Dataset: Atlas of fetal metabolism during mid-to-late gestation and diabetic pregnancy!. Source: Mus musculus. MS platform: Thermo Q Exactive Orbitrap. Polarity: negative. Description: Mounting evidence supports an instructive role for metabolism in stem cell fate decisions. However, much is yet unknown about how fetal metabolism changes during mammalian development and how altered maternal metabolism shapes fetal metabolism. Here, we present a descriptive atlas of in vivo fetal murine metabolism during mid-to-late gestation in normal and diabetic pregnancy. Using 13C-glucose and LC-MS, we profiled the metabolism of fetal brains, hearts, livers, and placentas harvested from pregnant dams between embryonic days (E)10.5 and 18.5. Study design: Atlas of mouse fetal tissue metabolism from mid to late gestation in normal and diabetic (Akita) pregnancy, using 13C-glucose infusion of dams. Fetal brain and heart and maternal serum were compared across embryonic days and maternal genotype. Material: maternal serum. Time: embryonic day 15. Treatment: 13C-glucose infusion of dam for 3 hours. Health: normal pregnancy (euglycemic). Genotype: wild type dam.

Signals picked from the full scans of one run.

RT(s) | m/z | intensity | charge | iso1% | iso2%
1192 | 182.935 | 8.7e4 | - | - | -
1192 | 337.866 | 1.6e4 | - | - | -
1196 | 182.987 | 6.6e4 | - | - | -
1196 | 94.969 | 1.9e4 | - | - | -
1203 | 182.980 | 2.0e4 | - | - | -
1207 | 352.894 | 2.3e4 | - | - | -
1210 | 336.866 | 7.2e4 | - | - | -
1210 | 183.026 | 6.3e4 | - | - | -
1210 | 520.806 | 2.8e4 | - | - | -
1210 | 185.025 | 2.0e4 | - | - | -
1214 | 154.946 | 4.1e4 | - | - | -
1214 | 184.986 | 2.6e4 | - | - | -
1221 | 438.859 | 1.6e4 | - | - | -
1224 | 256.915 | 2.1e4 | - | - | -
1231 | 316.881 | 2.0e4 | - | - | -
1231 | 96.958 | 2.0e4 | - | - | -
1235 | 182.937 | 8.2e4 | - | - | -
1242 | 174.966 | 1.5e4 | - | - | -
1246 | 354.877 | 1.3e5 | - | - | -
1246 | 414.843 | 6.2e4 | - | - | -
1246 | 276.900 | 3.8e4 | - | - | -
1249 | 492.833 | 2.0e4 | - | - | -
1249 | 156.947 | 1.6e4 | - | - | -
1253 | 95.004 | 1.6e4 | - | - | -
1256 | 294.910 | 7.2e4 | - | - | -
1256 | 192.021 | 3.6e4 | - | - | -
1256 | 184.893 | 2.5e4 | - | - | -
1259 | 314.885 | 1.9e5 | - | - | -
1259 | 184.931 | 2.9e4 | - | - | -
1259 | 256.901 | 2.7e4 | - | - | -
1259 | 354.902 | 2.1e4 | - | - | -
1263 | 182.896 | 7.8e4 | - | - | -
1263 | 254.930 | 3.4e4 | - | - | -
1266 | 120.971 | 2.2e5 | - | - | -
1266 | 194.951 | 1.9e5 | - | - | -
1266 | 160.963 | 3.4e4 | - | - | -
1266 | 232.936 | 2.1e4 | - | - | -
1270 | 172.969 | 4.1e5 | - | - | -
1270 | 183.027 | 8.6e4 | - | - | -
1270 | 498.824 | 2.3e4 | - | - | -
1270 | 416.830 | 2.3e4 | - | - | -
1273 | 101.059 | 3.2e5 | - | - | -
1273 | 134.984 | 8.7e4 | - | - | -
1273 | 194.963 | 3.1e4 | - | - | -
1273 | 176.940 | 2.6e4 | - | - | -
1277 | 154.971 | 6.6e4 | - | - | -
1277 | 78.957 | 2.4e4 | - | - | -
1280 | 526.846 | 1.7e4 | - | - | -
1280 | 436.865 | 1.5e4 | - | - | -
1287 | 252.943 | 3.1e4 | - | - | -
1287 | 182.979 | 2.2e4 | - | - | -
1287 | 184.895 | 2.0e4 | - | - | -
1291 | 234.944 | 5.2e4 | - | - | -
1294 | 255.917 | 3.3e4 | - | - | -
1294 | 447.994 | 1.8e4 | - | - | -
1298 | 393.861 | 1.7e4 | - | - | -
1305 | 254.918 | 2.9e5 | - | - | -
1305 | 154.958 | 9.5e4 | - | - | -
1305 | 329.923 | 5.3e4 | - | - | -
1305 | 315.884 | 3.6e4 | - | - | -
1305 | 430.871 | 1.7e4 | - | - | -
1305 | 547.953 | 1.6e4 | - | - | -
1308 | 332.895 | 8.6e4 | - | - | -
1308 | 182.987 | 7.6e4 | - | - | -
1308 | 251.946 | 4.7e4 | - | - | -
1312 | 355.876 | 2.2e4 | - | - | -
1312 | 566.838 | 1.6e4 | - | - | -
1315 | 328.924 | 3.1e5 | - | - | -
1315 | 198.948 | 2.8e4 | - | - | -
1315 | 372.913 | 2.0e4 | - | - | -
1319 | 250.947 | 4.4e5 | - | - | -
1319 | 235.952 | 2.7e4 | - | - | -
1319 | 333.895 | 1.6e4 | - | - | -
1322 | 330.920 | 3.5e4 | - | - | -
1322 | 276.925 | 3.1e4 | - | - | -
1322 | 370.892 | 2.6e4 | - | - | -
1322 | 198.916 | 1.6e4 | - | - | -
1325 | 182.897 | 6.9e4 | - | - | -
1325 | 178.974 | 3.7e4 | - | - | -
1325 | 492.858 | 2.0e4 | - | - | -
1329 | 292.915 | 3.5e4 | - | - | -
1329 | 138.981 | 1.9e4 | - | - | -
1332 | 176.934 | 6.5e4 | - | - | -
1332 | 173.968 | 2.2e4 | - | - | -
1339 | 288.069 | 1.8e4 | - | - | -
1342 | 232.948 | 4.1e4 | - | - | -
1346 | 114.950 | 4.7e4 | - | - | -
1346 | 124.039 | 2.7e4 | - | - | -
1349 | 184.930 | 2.3e4 | - | - | -
1356 | 243.979 | 3.5e4 | - | - | -
1356 | 112.934 | 2.3e4 | - | - | -
1356 | 113.034 | 1.8e4 | - | - | -
1359 | 183.028 | 7.2e4 | - | - | -
1359 | 109.039 | 4.0e4 | - | - | -
1359 | 136.050 | 2.5e4 | - | - | -
1359 | 185.027 | 2.4e4 | - | - | -
1359 | 121.039 | 2.0e4 | - | - | -
1359 | 122.034 | 1.6e4 | - | - | -
1363 | 125.034 | 2.0e4 | - | - | -
1363 | 316.043 | 1.9e4 | - | - | -
1366 | 312.010 | 7.6e4 | - | - | -
1366 | 290.028 | 6.6e4 | - | - | -
1366 | 179.054 | 4.8e4 | - | - | -
1366 | 272.018 | 4.1e4 | - | - | -
1366 | 377.981 | 3.5e4 | - | - | -
1369 | 106.039 | 8.3e4 | - | - | -
1369 | 134.971 | 6.0e4 | - | - | -
1369 | 83.023 | 3.0e4 | - | - | -
1369 | 94.968 | 2.5e4 | - | - | -
1369 | 156.953 | 2.2e4 | - | - | -
1369 | 132.055 | 1.8e4 | - | - | -
1369 | 234.931 | 1.7e4 | - | - | -
1373 | 311.167 | 2.6e5 | 1 | 18 | -
1373 | 325.183 | 2.6e5 | 1 | 18 | -
1373 | 235.120 | 1.4e5 | 1 | 15 | -
1373 | 284.266 | 1.2e5 | - | - | -
1373 | 297.152 | 9.6e4 | 1 | 19 | -
1373 | 182.987 | 8.4e4 | - | - | -
1373 | 292.191 | 7.9e4 | 1 | 20 | -
1373 | 392.861 | 7.4e4 | - | - | -
1373 | 339.198 | 5.5e4 | 1 | 27 | -
1373 | 221.153 | 5.3e4 | - | - | -
1373 | 194.939 | 4.8e4 | - | - | -
1373 | 269.248 | 4.3e4 | - | - | -
1373 | 265.147 | 3.9e4 | - | - | -
1373 | 264.159 | 3.0e4 | - | - | -
1373 | 291.199 | 2.6e4 | - | - | -
1373 | 253.143 | 2.5e4 | - | - | -
1373 | 277.183 | 2.3e4 | - | - | -
1373 | 235.132 | 2.2e4 | - | - | -
1373 | 305.214 | 2.1e4 | - | - | -
1373 | 207.138 | 1.8e4 | - | - | -
1373 | 299.258 | 1.8e4 | - | - | -
1373 | 415.843 | 1.5e4 | - | - | -
1376 | 406.900 | 1.6e5 | 1 | 20 | 13
1376 | 182.971 | 7.5e4 | - | - | -
1376 | 276.196 | 3.4e4 | - | - | -
1376 | 361.258 | 2.0e4 | - | - | -
1376 | 148.951 | 1.9e4 | - | - | -
1376 | 234.149 | 1.6e4 | - | - | -
1380 | 172.956 | 5.8e5 | - | - | -
1380 | 235.180 | 1.1e5 | 1 | 16 | -
1380 | 189.130 | 6.5e4 | - | - | -
1380 | 490.872 | 4.4e4 | - | - | -
1380 | 492.870 | 3.6e4 | - | - | -
1380 | 247.180 | 2.9e4 | - | - | -
1380 | 488.875 | 2.6e4 | - | - | -
1380 | 160.075 | 2.3e4 | - | - | -
1380 | 226.180 | 2.1e4 | - | - | -
1380 | 248.164 | 1.7e4 | - | - | -
1380 | 494.866 | 1.5e4 | - | - | -
1383 | 232.923 | 6.8e4 | - | - | -
1383 | 154.946 | 6.8e4 | - | - | -
1383 | 173.956 | 5.2e4 | - | - | -
1383 | 133.064 | 2.3e4 | - | - | -
1383 | 484.877 | 2.0e4 | - | - | -
1383 | 278.186 | 1.9e4 | - | - | -
1386 | 182.897 | 8.7e4 | - | - | -
1386 | 235.952 | 5.1e4 | - | - | -
1386 | 248.972 | 3.7e4 | - | - | -
1386 | 233.190 | 3.7e4 | - | - | -
1386 | 174.953 | 3.6e4 | - | - | -
1386 | 184.951 | 2.7e4 | - | - | -
1386 | 167.117 | 2.1e4 | - | - | -
1386 | 221.181 | 1.8e4 | - | - | -
1386 | 310.901 | 1.6e4 | - | - | -
1386 | 219.210 | 1.6e4 | - | - | -
1390 | 191.018 | 2.9e5 | 1 | 23 | 13
1390 | 194.904 | 4.6e4 | - | - | -
1390 | 208.933 | 2.3e4 | - | - | -
1390 | 163.111 | 2.3e4 | - | - | -
1393 | 120.044 | 3.3e4 | - | - | -
1393 | 94.969 | 3.2e4 | - | - | -
1393 | 95.004 | 2.7e4 | - | - | -
1393 | 174.945 | 1.8e4 | - | - | -
1396 | 411.088 | 6.7e4 | 1 | 19 | -
1396 | 343.062 | 4.3e4 | - | - | -
1396 | 184.930 | 2.2e4 | - | - | -
1396 | 164.010 | 1.6e4 | - | - | -
1400 | 182.930 | 5.1e4 | - | - | -
1400 | 414.874 | 1.6e4 | - | - | -
1400 | 127.946 | 1.5e4 | - | - | -
1403 | 291.082 | 2.2e5 | - | - | -
1403 | 329.029 | 1.7e4 | - | - | -
1407 | 343.993 | 8.6e4 | - | - | -
1407 | 182.981 | 2.6e4 | - | - | -
1407 | 335.900 | 2.4e4 | - | - | -
1407 | 96.983 | 2.3e4 | - | - | -
1407 | 184.936 | 2.1e4 | - | - | -
1410 | 166.031 | 1.7e4 | - | - | -
1414 | 183.029 | 7.7e4 | - | - | -
1414 | 184.894 | 2.6e4 | - | - | -
1418 | 94.989 | 2.9e4 | - | - | -
1418 | 185.028 | 2.5e4 | - | - | -
1421 | 182.990 | 1.1e5 | - | - | -
1421 | 114.935 | 5.8e4 | - | - | -
1421 | 184.986 | 3.8e4 | - | - | -
1421 | 116.933 | 2.8e4 | - | - | -
1421 | 166.076 | 2.0e4 | - | - | -
1421 | 94.982 | 1.8e4 | - | - | -
1425 | 336.897 | 8.4e4 | 1 | 26 | -
1425 | 137.939 | 8.1e4 | - | - | -
1425 | 132.928 | 2.2e4 | - | - | -
1428 | 182.935 | 1.1e5 | - | - | -
1428 | 94.969 | 3.2e4 | - | - | -
1436 | 135.943 | 2.1e5 | 1 | 4 | -
1436 | 184.988 | 3.6e4 | - | - | -
1436 | 94.982 | 1.6e4 | - | - | -
1439 | 182.954 | 8.5e4 | - | - | -
1439 | 344.004 | 2.8e4 | - | - | -
1442 | 182.895 | 6.0e4 | - | - | -
1442 | 182.945 | 3.8e4 | - | - | -
1442 | 184.930 | 3.5e4 | - | - | -
1446 | 182.970 | 7.3e4 | - | - | -
1457 | 184.951 | 2.9e4 | - | - | -
1457 | 184.953 | 2.6e4 | - | - | -
1457 | 169.086 | 1.6e4 | - | - | -
1460 | 182.987 | 1.1e5 | - | - | -
1460 | 182.956 | 8.3e4 | - | - | -
1460 | 184.936 | 2.6e4 | - | - | -
1460 | 166.029 | 2.1e4 | - | - | -
1460 | 171.497 | 1.7e4 | - | - | -
1467 | 182.940 | 2.7e4 | - | - | -
1467 | 440.870 | 2.6e4 | 1 | 33 | -
1474 | 166.111 | 1.6e4 | - | - | -
1482 | 182.897 | 9.8e4 | - | - | -
1482 | 184.892 | 3.0e4 | - | - | -
1482 | 79.955 | 2.3e4 | - | - | -
1482 | 94.982 | 1.5e4 | - | - | -
1485 | 182.937 | 1.2e5 | - | - | -
1485 | 94.969 | 2.9e4 | - | - | -
1489 | 380.904 | 3.9e4 | - | - | -
1489 | 301.930 | 1.6e4 | - | - | -
1493 | 169.085 | 1.5e4 | - | - | -
1496 | 184.966 | 6.3e4 | - | - | -
1499 | 182.971 | 8.0e4 | - | - | -
1499 | 94.991 | 4.0e4 | - | - | -
1499 | 182.927 | 2.3e4 | - | - | -
1503 | 184.930 | 3.2e4 | - | - | -
1503 | 241.964 | 2.0e4 | - | - | -
1507 | 94.969 | 2.1e4 | - | - | -
1507 | 95.003 | 1.9e4 | - | - | -
1514 | 184.987 | 3.9e4 | - | - | -
1514 | 166.076 | 2.4e4 | - | - | -
1517 | 182.997 | 3.1e4 | - | - | -
1525 | 182.946 | 3.9e4 | - | - | -
1525 | 182.980 | 3.7e4 | - | - | -
1532 | 182.934 | 1.2e5 | - | - | -
1535 | 165.995 | 2.3e4 | - | - | -
1539 | 184.988 | 3.6e4 | - | - | -
1546 | 167.052 | 2.0e4 | - | - | -
1549 | 94.991 | 3.4e4 | - | - | -
1553 | 183.028 | 1.1e5 | - | - | -
1553 | 185.026 | 3.8e4 | - | - | -
1553 | 166.109 | 2.4e4 | - | - | -
1553 | 182.976 | 2.3e4 | - | - | -
1560 | 182.981 | 2.9e4 | - | - | -
1560 | 166.077 | 2.3e4 | - | - | -
1563 | 182.895 | 1.1e5 | - | - | -
1563 | 184.894 | 3.6e4 | - | - | -
1563 | 166.060 | 1.9e4 | - | - | -
1567 | 183.030 | 7.8e4 | - | - | -
1571 | 169.085 | 1.6e4 | - | - | -
1574 | 167.052 | 2.0e4 | - | - | -
1577 | 182.929 | 4.3e4 | - | - | -
1581 | 182.987 | 1.1e5 | - | - | -
1584 | 182.936 | 1.2e5 | - | - | -
1595 | 94.991 | 2.9e4 | - | - | -
1599 | 184.951 | 2.9e4 | - | - | -
1602 | 182.946 | 3.3e4 | - | - | -
1602 | 184.892 | 3.0e4 | - | - | -
1606 | 182.896 | 7.9e4 | - | - | -
1609 | 167.052 | 1.7e4 | - | - | -
1612 | 184.930 | 1.8e4 | - | - | -
1616 | 184.952 | 3.0e4 | - | - | -
1619 | 184.933 | 3.9e4 | - | - | -
1619 | 182.996 | 3.8e4 | - | - | -
1623 | 182.929 | 5.2e4 | - | - | -
1626 | 79.955 | 2.9e4 | - | - | -
1626 | 167.052 | 1.7e4 | - | - | -
1630 | 183.029 | 1.0e5 | - | - | -
1640 | 182.936 | 1.2e5 | - | - | -
1640 | 166.029 | 2.7e4 | - | - | -
1654 | 184.986 | 3.8e4 | - | - | -
1657 | 182.938 | 9.8e4 | - | - | -
1664 | 166.031 | 2.4e4 | - | - | -
1668 | 184.988 | 3.6e4 | - | - | -
